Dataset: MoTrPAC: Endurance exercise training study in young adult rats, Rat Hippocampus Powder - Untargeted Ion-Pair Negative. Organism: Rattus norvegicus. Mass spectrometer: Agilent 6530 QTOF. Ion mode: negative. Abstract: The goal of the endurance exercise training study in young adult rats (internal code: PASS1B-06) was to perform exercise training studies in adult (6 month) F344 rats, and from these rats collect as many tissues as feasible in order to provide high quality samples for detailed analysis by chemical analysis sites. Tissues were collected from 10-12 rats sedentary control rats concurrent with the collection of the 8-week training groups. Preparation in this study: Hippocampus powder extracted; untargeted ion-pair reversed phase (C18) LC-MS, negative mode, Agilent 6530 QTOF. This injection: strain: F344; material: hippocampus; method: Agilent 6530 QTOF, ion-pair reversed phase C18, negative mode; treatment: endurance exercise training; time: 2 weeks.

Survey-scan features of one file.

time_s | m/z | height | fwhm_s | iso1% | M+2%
73 | 573.220 | 2.0e3 | 4 | - | -
73 | 472.155 | 1.3e3 | 4 | - | -
74 | 659.267 | 5.5e3 | 4 | - | -
74 | 667.230 | 4.1e3 | 3 | - | -
74 | 669.093 | 3.9e3 | 6 | - | -
74 | 271.004 | 3.1e3 | 3 | - | -
74 | 739.186 | 2.8e3 | 4 | - | -
74 | 132.924 | 1.2e3 | 4 | - | -
75 | 459.141 | 3.5e3 | 5 | - | -
75 | 521.033 | 1.5e3 | 5 | - | -
75 | 270.076 | 1.2e3 | 7 | - | -
76 | 464.079 | 1.5e3 | 4 | - | -
77 | 726.217 | 5.0e3 | 3 | - | -
77 | 1156.406 | 3.3e3 | 3 | - | -
77 | 331.093 | 1.4e3 | 8 | - | -
78 | 601.203 | 4.0e3 | 4 | - | -
78 | 1073.394 | 3.6e3 | 5 | - | -
78 | 470.135 | 2.5e3 | 5 | - | -
78 | 364.093 | 2.0e3 | 8 | - | -
78 | 468.139 | 1.9e3 | 9 | - | -
78 | 664.213 | 1.6e3 | 4 | - | -
79 | 1041.493 | 5.2e3 | 5 | 57 | -
79 | 276.132 | 2.4e3 | 4 | - | -
79 | 669.339 | 2.3e3 | 5 | - | -
79 | 476.188 | 1.5e3 | 4 | - | -
80 | 1193.617 | 2.2e3 | 4 | - | -
80 | 277.059 | 1.5e3 | 5 | - | -
80 | 538.271 | 1.3e3 | 4 | - | -
80 | 628.177 | 1.3e3 | 6 | - | -
81 | 464.247 | 4.5e3 | 4 | - | -
81 | 1045.010 | 4.3e3 | 6 | 30 | -
81 | 589.262 | 2.7e3 | 4 | - | -
81 | 1079.449 | 2.1e3 | 4 | 39 | -
81 | 692.292 | 2.1e3 | 4 | - | -
81 | 545.253 | 1.7e3 | 4 | - | -
81 | 634.231 | 1.6e3 | 4 | - | -
81 | 192.087 | 1.5e3 | 8 | - | -
81 | 430.151 | 1.4e3 | 4 | - | -
81 | 458.192 | 1.3e3 | 4 | - | -
82 | 283.113 | 3.0e3 | 5 | - | -
82 | 487.178 | 2.9e3 | 4 | - | -
82 | 796.284 | 2.3e3 | 3 | - | -
83 | 307.074 | 2.5e3 | 5 | - | -
83 | 454.089 | 1.4e3 | 5 | - | -
84 | 455.086 | 5.2e3 | 5 | 22 | -
84 | 454.144 | 4.6e3 | 4 | - | -
84 | 482.128 | 4.0e3 | 3 | - | -
84 | 867.258 | 2.9e3 | 3 | - | -
84 | 1050.320 | 2.7e3 | 4 | - | -
84 | 820.279 | 1.6e3 | 4 | - | -
84 | 436.079 | 1.4e3 | 4 | - | -
85 | 919.251 | 5.1e3 | 4 | - | -
85 | 1060.269 | 3.8e3 | 4 | - | -
85 | 758.168 | 3.5e3 | 4 | - | -
85 | 506.144 | 3.4e3 | 9 | - | -
85 | 422.050 | 3.1e3 | 13 | - | -
85 | 617.149 | 2.6e3 | 3 | - | -
85 | 242.080 | 2.3e3 | 11 | - | -
85 | 694.139 | 2.1e3 | 5 | - | -
85 | 448.093 | 2.0e3 | 4 | - | -
85 | 800.217 | 1.7e3 | 3 | - | -
85 | 1098.220 | 1.3e3 | 7 | - | -
86 | 78.960 | 4.7e3 | 14 | - | -
86 | 1018.224 | 3.0e3 | 6 | 36 | -
86 | 899.185 | 2.9e3 | 6 | - | -
86 | 971.247 | 2.6e3 | 10 | 34 | -
86 | 1181.225 | 2.3e3 | 5 | - | -
86 | 941.234 | 2.1e3 | 5 | - | -
86 | 1040.203 | 2.1e3 | 6 | - | -
86 | 789.185 | 2.0e3 | 11 | - | -
86 | 1159.244 | 1.9e3 | 5 | - | -
86 | 915.158 | 1.9e3 | 5 | - | -
86 | 835.158 | 1.9e3 | 5 | - | -
86 | 921.164 | 1.7e3 | 5 | - | -
86 | 1139.178 | 1.7e3 | 5 | - | -
86 | 774.140 | 1.7e3 | 6 | - | -
86 | 1056.174 | 1.7e3 | 5 | - | -
86 | 173.010 | 1.6e3 | 17 | - | -
86 | 1082.253 | 1.6e3 | 6 | - | -
86 | 857.141 | 1.6e3 | 4 | - | -
86 | 346.055 | 1.4e3 | 4 | - | -
86 | 566.163 | 1.4e3 | 4 | - | -
86 | 716.119 | 1.3e3 | 6 | - | -
86 | 890.245 | 1.3e3 | 5 | - | -
86 | 998.159 | 1.2e3 | 8 | - | -
86 | 844.103 | 1.2e3 | 9 | - | -
86 | 1062.188 | 1.0e3 | 7 | - | -
87 | 627.098 | 5.3e3 | 15 | - | -
87 | 784.089 | 3.6e3 | 15 | - | -
87 | 790.098 | 2.2e3 | 17 | 27 | 36
87 | 1197.195 | 1.5e3 | 4 | - | -
87 | 1078.155 | 1.1e3 | 6 | - | -
88 | 314.029 | 3.3e3 | 11 | - | -
88 | 1108.172 | 2.3e3 | 11 | 28 | 31
88 | 1112.267 | 2.2e3 | 10 | 41 | -
88 | 830.228 | 2.1e3 | 11 | - | -
88 | 669.146 | 1.7e3 | 9 | - | -
88 | 142.998 | 1.6e3 | 9 | - | -
88 | 967.152 | 1.6e3 | 11 | - | -
88 | 943.074 | 1.6e3 | 12 | - | -
88 | 993.229 | 1.2e3 | 8 | - | -
89 | 746.135 | 4.0e3 | 14 | - | -
89 | 951.183 | 3.9e3 | 11 | 35 | -
89 | 1092.201 | 3.2e3 | 12 | 37 | 16
89 | 810.165 | 2.4e3 | 10 | - | -
89 | 486.078 | 1.8e3 | 15 | - | -
89 | 1110.088 | 1.7e3 | 16 | 34 | -
89 | 1130.154 | 1.7e3 | 10 | - | -
89 | 826.135 | 1.6e3 | 10 | - | -
89 | 332.038 | 1.4e3 | 7 | - | -
89 | 1114.183 | 1.4e3 | 11 | 45 | -
89 | 1067.125 | 1.3e3 | 12 | - | -
89 | 989.136 | 1.3e3 | 8 | - | -
89 | 661.040 | 1.2e3 | 10 | - | -
89 | 828.053 | 1.2e3 | 7 | - | -
89 | 985.126 | 1.1e3 | 9 | - | -
89 | 1152.139 | 1.1e3 | 6 | - | -
90 | 444.032 | 5.4e3 | 16 | - | -
90 | 318.987 | 1.8e3 | 18 | - | -
90 | 1134.245 | 1.6e3 | 8 | - | -
90 | 1061.017 | 1.1e3 | 19 | - | -
90 | 502.053 | 1.0e3 | 13 | - | -
91 | 1050.155 | 4.8e3 | 14 | 29 | 15
91 | 643.069 | 2.8e3 | 13 | 33 | -
91 | 806.070 | 1.8e3 | 17 | - | -
91 | 973.164 | 1.4e3 | 12 | - | -
91 | 1084.092 | 1.3e3 | 15 | - | -
91 | 1148.125 | 1.1e3 | 10 | - | -
91 | 1094.120 | 1.1e3 | 17 | - | -
92 | 1088.107 | 2.7e3 | 15 | - | -
92 | 1128.143 | 1.3e3 | 12 | - | -
92 | 1128.059 | 1.3e3 | 13 | - | -
92 | 901.027 | 1.2e3 | 13 | - | -
93 | 1169.191 | 5.0e3 | 12 | 45 | -
93 | 1191.173 | 4.2e3 | 13 | 31 | 17
93 | 1066.124 | 3.0e3 | 14 | - | -
93 | 174.041 | 2.0e3 | 13 | - | -
93 | 1064.031 | 1.2e3 | 13 | - | -
93 | 618.989 | 1.1e3 | 17 | - | -
94 | 704.088 | 5.3e3 | 14 | 23 | -
94 | 303.013 | 4.5e3 | 18 | - | -
94 | 1008.108 | 4.4e3 | 13 | 28 | -
94 | 986.127 | 4.1e3 | 14 | 26 | 15
94 | 726.070 | 3.6e3 | 15 | 21 | -
94 | 925.106 | 3.6e3 | 14 | 27 | -
94 | 460.004 | 3.1e3 | 17 | 24 | -
94 | 1149.126 | 3.1e3 | 13 | 45 | 20
94 | 764.023 | 2.5e3 | 16 | - | -
94 | 1165.097 | 2.5e3 | 13 | 35 | -
94 | 1024.077 | 2.4e3 | 16 | - | -
94 | 931.118 | 2.3e3 | 16 | 30 | -
94 | 563.069 | 2.3e3 | 13 | - | -
94 | 888.155 | 2.2e3 | 12 | 46 | -
94 | 1052.071 | 1.5e3 | 16 | - | -
95 | 585.051 | 3.8e3 | 15 | 19 | -
95 | 601.022 | 3.1e3 | 15 | - | -
95 | 947.088 | 3.0e3 | 16 | - | -
95 | 1127.144 | 2.9e3 | 14 | - | -
95 | 905.042 | 2.8e3 | 15 | 31 | -
95 | 742.041 | 2.6e3 | 15 | - | -
95 | 1062.029 | 1.4e3 | 11 | - | -
96 | 867.089 | 3.9e3 | 14 | 25 | -
96 | 239.937 | 2.7e3 | 15 | - | -
96 | 1187.079 | 2.7e3 | 12 | 37 | 24
96 | 1072.136 | 2.4e3 | 14 | 40 | -
96 | 889.071 | 2.3e3 | 16 | 28 | -
96 | 1171.109 | 2.3e3 | 13 | 41 | -
96 | 623.004 | 2.2e3 | 13 | - | -
96 | 445.037 | 1.5e3 | 7 | - | -
96 | 1106.077 | 1.3e3 | 15 | 61 | -
96 | 1104.078 | 1.3e3 | 14 | - | -
96 | 802.055 | 1.2e3 | 16 | - | -
96 | 1126.058 | 1.2e3 | 16 | - | -
96 | 1074.054 | 1.2e3 | 10 | - | -
96 | 1042.047 | 1.0e3 | 8 | - | -
97 | 883.060 | 3.2e3 | 13 | 24 | -
97 | 1046.061 | 2.6e3 | 13 | 30 | -
97 | 748.053 | 2.3e3 | 15 | - | -
97 | 969.068 | 1.4e3 | 14 | - | -
97 | 1193.092 | 1.3e3 | 11 | - | -
97 | 1086.010 | 1.2e3 | 11 | - | -
97 | 944.990 | 1.1e3 | 15 | - | -
97 | 923.009 | 1.1e3 | 14 | 58 | 52
97 | 1101.983 | 1.1e3 | 14 | - | -
97 | 1144.029 | 1.0e3 | 12 | - | -
98 | 1030.090 | 2.4e3 | 15 | 26 | -
98 | 466.014 | 2.3e3 | 11 | - | -
98 | 1068.043 | 2.0e3 | 13 | 52 | -
98 | 781.990 | 1.3e3 | 16 | - | -
98 | 965.057 | 1.2e3 | 14 | - | -
98 | 985.039 | 1.1e3 | 10 | - | -
98 | 921.012 | 1.0e3 | 15 | - | -
99 | 607.033 | 2.2e3 | 17 | - | -
99 | 481.986 | 2.2e3 | 13 | - | -
99 | 786.007 | 2.2e3 | 9 | - | -
99 | 1090.017 | 1.3e3 | 6 | - | -
99 | 1084.010 | 1.2e3 | 16 | - | -
99 | 1166.004 | 1.2e3 | 15 | - | -
99 | 770.032 | 1.2e3 | 18 | - | -
99 | 953.102 | 1.2e3 | 16 | - | -
99 | 779.996 | 1.1e3 | 14 | - | -
99 | 966.974 | 1.1e3 | 11 | - | -
100 | 383.098 | 2.8e3 | 6 | - | -
100 | 927.024 | 2.0e3 | 12 | 27 | -
100 | 911.054 | 1.5e3 | 13 | - | -
100 | 644.988 | 1.5e3 | 8 | - | -
100 | 949.005 | 1.2e3 | 6 | - | -
100 | 1105.991 | 1.2e3 | 11 | 59 | -
101 | 807.988 | 1.2e3 | 8 | - | -
103 | 243.063 | 1.9e3 | 12 | - | -
103 | 145.062 | 1.4e3 | 6 | - | -
103 | 401.987 | 1.2e3 | 18 | - | -
104 | 111.020 | 3.3e3 | 8 | - | -
104 | 1155.970 | 1.0e3 | 9 | - | -
106 | 114.935 | 1.3e3 | 13 | - | -
107 | 1037.931 | 4.7e3 | 115 | - | -
107 | 124.008 | 2.6e3 | 16 | - | -
107 | 1033.988 | 1.5e3 | 76 | - | -
107 | 61.990 | 1.3e3 | 10 | - | -
107 | 306.033 | 1.3e3 | 9 | - | -
108 | 148.044 | 2.7e3 | 9 | - | -
108 | 388.037 | 2.0e3 | 11 | - | -
108 | 488.012 | 2.0e3 | 11 | - | -
108 | 559.069 | 1.7e3 | 6 | - | -
108 | 491.019 | 1.7e3 | 8 | - | -
108 | 646.000 | 1.7e3 | 11 | - | -
108 | 477.065 | 1.5e3 | 7 | - | -
108 | 546.024 | 1.4e3 | 11 | - | -
108 | 490.009 | 1.3e3 | 12 | - | -
108 | 476.056 | 1.2e3 | 9 | - | -
108 | 395.062 | 1.1e3 | 9 | - | -
108 | 655.025 | 1.1e3 | 9 | - | -
108 | 158.939 | 1.1e3 | 5 | - | -
109 | 319.077 | 2.7e3 | 7 | - | -
109 | 230.047 | 2.7e3 | 10 | - | -
109 | 375.134 | 1.6e3 | 7 | - | -
109 | 233.022 | 1.5e3 | 7 | - | -
109 | 552.043 | 1.5e3 | 10 | - | -
109 | 409.015 | 1.3e3 | 7 | - | -
109 | 406.007 | 1.1e3 | 7 | - | -
109 | 583.971 | 1.1e3 | 6 | - | -
109 | 495.039 | 1.0e3 | 5 | - | -
109 | 392.965 | 1.0e3 | 11 | - | -
110 | 141.017 | 3.0e3 | 12 | - | -
110 | 470.040 | 2.2e3 | 9 | - | -
110 | 563.998 | 1.8e3 | 11 | - | -
110 | 222.081 | 1.1e3 | 12 | - | -
110 | 665.976 | 1.1e3 | 11 | - | -
111 | 955.971 | 2.1e3 | 33 | - | -
111 | 982.994 | 2.0e3 | 35 | - | -
111 | 480.986 | 1.9e3 | 16 | - | -
111 | 1051.946 | 1.5e3 | 28 | - | -
111 | 574.947 | 1.5e3 | 10 | - | -
111 | 572.009 | 1.1e3 | 10 | - | -
111 | 486.013 | 1.0e3 | 7 | - | -
112 | 217.003 | 2.6e3 | 17 | - | -
112 | 381.009 | 1.8e3 | 14 | - | -
112 | 143.992 | 1.7e3 | 17 | - | -
112 | 299.007 | 1.6e3 | 7 | - | -
112 | 621.004 | 1.5e3 | 17 | - | -
112 | 464.022 | 1.4e3 | 8 | - | -
112 | 481.993 | 1.3e3 | 8 | - | -
112 | 570.015 | 1.3e3 | 12 | - | -
112 | 483.989 | 1.3e3 | 15 | - | -
112 | 482.983 | 1.2e3 | 20 | - | -
113 | 456.994 | 1.6e3 | 11 | - | -
113 | 578.961 | 1.1e3 | 10 | - | -
114 | 463.013 | 2.4e3 | 21 | - | -
114 | 982.021 | 1.7e3 | 81 | - | -
114 | 736.953 | 1.2e3 | 4 | - | -
114 | 564.989 | 1.1e3 | 13 | - | -
114 | 374.993 | 1.1e3 | 22 | - | -
114 | 476.966 | 1.0e3 | 12 | - | -
114 | 505.000 | 1.0e3 | 11 | - | -
115 | 234.976 | 1.8e3 | 11 | - | -
115 | 398.981 | 1.7e3 | 19 | - | -
115 | 474.968 | 1.6e3 | 19 | - | -
115 | 558.969 | 1.5e3 | 22 | - | -
115 | 562.988 | 1.4e3 | 15 | - | -
115 | 545.017 | 1.3e3 | 23 | - | -
115 | 720.973 | 1.2e3 | 9 | - | -
115 | 627.018 | 1.1e3 | 12 | - | -
115 | 738.954 | 1.0e3 | 18 | - | -
116 | 556.972 | 2.5e3 | 20 | - | -
116 | 638.971 | 1.7e3 | 8 | - | -
116 | 508.936 | 1.3e3 | 11 | - | -
117 | 656.959 | 1.2e3 | 6 | - | -
118 | 135.032 | 4.5e3 | 15 | - | -
118 | 538.998 | 1.8e3 | 17 | - | -
119 | 397.005 | 3.3e3 | 10 | - | -
119 | 496.976 | 1.7e3 | 6 | - | -
119 | 375.020 | 1.2e3 | 10 | - | -
119 | 414.979 | 1.1e3 | 11 | - | -
120 | 293.052 | 2.1e3 | 9 | - | -
120 | 592.936 | 1.3e3 | 12 | - | -
120 | 217.033 | 1.2e3 | 6 | - | -
121 | 940.002 | 1.3e3 | 44 | - | -
121 | 321.018 | 1.1e3 | 10 | - | -
121 | 561.009 | 1.1e3 | 7 | - | -
122 | 638.977 | 1.7e3 | 9 | - | -
122 | 408.991 | 1.4e3 | 6 | - | -
122 | 332.976 | 1.1e3 | 7 | - | -
123 | 451.038 | 1.7e3 | 7 | - | -
123 | 250.972 | 1.3e3 | 11 | - | -
124 | 234.956 | 1.9e3 | 13 | - | -
124 | 234.973 | 1.8e3 | 16 | - | -
130 | 180.067 | 2.5e3 | 9 | - | -
131 | 486.222 | 1.1e3 | 9 | - | -
132 | 333.144 | 1.7e3 | 8 | - | -
132 | 325.042 | 1.6e3 | 9 | - | -
132 | 409.130 | 1.2e3 | 8 | - | -
132 | 568.224 | 1.0e3 | 5 | - | -
133 | 491.133 | 1.7e3 | 11 | - | -
133 | 250.951 | 1.5e3 | 11 | - | -
133 | 459.122 | 1.2e3 | 9 | - | -
134 | 216.854 | 2.3e3 | 4 | - | -
134 | 470.055 | 1.5e3 | 25 | - | -
134 | 549.054 | 1.1e3 | 7 | - | -
134 | 509.103 | 1.1e3 | 6 | - | -
136 | 552.059 | 1.5e3 | 19 | - | -
136 | 458.100 | 1.2e3 | 12 | - | -
138 | 424.136 | 2.7e3 | 5 | - | -
138 | 99.926 | 2.4e3 | 17 | - | -
138 | 452.083 | 1.7e3 | 26 | - | -
138 | 534.081 | 1.5e3 | 6 | - | -
138 | 628.042 | 1.2e3 | 17 | - | -
140 | 402.159 | 3.1e3 | 11 | - | -
140 | 512.080 | 2.8e3 | 13 | - | -
140 | 554.128 | 2.4e3 | 13 | - | -
140 | 212.090 | 1.7e3 | 15 | - | -
140 | 643.176 | 1.7e3 | 9 | - | -
140 | 489.138 | 1.6e3 | 11 | - | -
140 | 432.073 | 1.5e3 | 9 | - | -
140 | 623.132 | 1.5e3 | 11 | - | -
140 | 417.073 | 1.4e3 | 10 | - | -
140 | 662.180 | 1.3e3 | 6 | - | -
140 | 683.274 | 1.3e3 | 4 | - | -
140 | 659.142 | 1.1e3 | 8 | - | -
141 | 549.216 | 4.3e3 | 8 | 36 | -
141 | 518.245 | 3.2e3 | 8 | - | -
141 | 589.318 | 3.1e3 | 6 | - | -
141 | 289.184 | 3.0e3 | 7 | - | -
141 | 558.163 | 3.0e3 | 8 | 52 | -
141 | 365.169 | 2.6e3 | 8 | - | -
141 | 441.152 | 2.2e3 | 12 | - | -
141 | 564.180 | 1.8e3 | 7 | - | -
141 | 490.097 | 1.8e3 | 10 | - | -
141 | 543.197 | 1.5e3 | 8 | - | -
141 | 530.198 | 1.4e3 | 7 | - | -
141 | 325.984 | 1.3e3 | 11 | - | -
141 | 671.323 | 1.2e3 | 8 | - | -
141 | 118.927 | 1.2e3 | 6 | - | -
141 | 645.168 | 1.1e3 | 7 | - | -
141 | 716.245 | 1.1e3 | 5 | - | -
141 | 529.177 | 1.0e3 | 18 | - | -
142 | 283.164 | 5.1e3 | 7 | - | -
142 | 625.201 | 4.0e3 | 8 | 32 | -
142 | 561.170 | 4.0e3 | 9 | 44 | 46
142 | 436.242 | 3.5e3 | 7 | - | -
142 | 130.944 | 3.4e3 | 29 | - | -
142 | 487.089 | 3.2e3 | 10 | - | -
142 | 430.223 | 3.1e3 | 8 | - | -
142 | 643.171 | 2.7e3 | 9 | - | -
142 | 430.077 | 2.5e3 | 11 | - | -
142 | 702.292 | 2.3e3 | 7 | - | -
142 | 567.191 | 2.2e3 | 8 | - | -
142 | 594.229 | 2.1e3 | 7 | - | -
142 | 714.246 | 2.1e3 | 9 | - | -
142 | 523.156 | 1.9e3 | 22 | - | -
142 | 111.021 | 1.8e3 | 5 | - | -
142 | 459.127 | 1.8e3 | 7 | - | -
142 | 701.096 | 1.8e3 | 8 | - | -
142 | 612.200 | 1.7e3 | 7 | - | -
142 | 649.193 | 1.6e3 | 8 | - | -
142 | 448.195 | 1.6e3 | 6 | - | -
142 | 442.262 | 1.6e3 | 7 | - | -
142 | 583.298 | 1.6e3 | 6 | - | -
142 | 124.008 | 1.6e3 | 14 | - | -
142 | 546.041 | 1.4e3 | 24 | - | -
142 | 412.113 | 1.4e3 | 8 | - | -
142 | 423.082 | 1.2e3 | 6 | - | -
142 | 600.248 | 1.2e3 | 9 | - | -
142 | 707.201 | 1.2e3 | 7 | - | -
142 | 595.339 | 1.1e3 | 4 | - | -
142 | 747.303 | 1.1e3 | 4 | - | -
142 | 536.219 | 1.1e3 | 5 | - | -
142 | 776.208 | 1.1e3 | 6 | - | -
143 | 512.226 | 2.9e3 | 8 | - | -
143 | 696.274 | 2.5e3 | 7 | - | -
143 | 359.150 | 2.5e3 | 10 | - | -
143 | 631.220 | 2.3e3 | 10 | - | -
143 | 130.088 | 2.1e3 | 10 | - | -
143 | 117.929 | 1.8e3 | 23 | - | -
143 | 665.303 | 1.6e3 | 5 | - | -
143 | 720.266 | 1.6e3 | 8 | - | -
143 | 569.092 | 1.4e3 | 12 | - | -
143 | 683.122 | 1.4e3 | 6 | - | -
143 | 132.924 | 1.4e3 | 28 | - | -
143 | 523.055 | 1.3e3 | 15 | - | -
143 | 611.178 | 1.2e3 | 20 | - | -
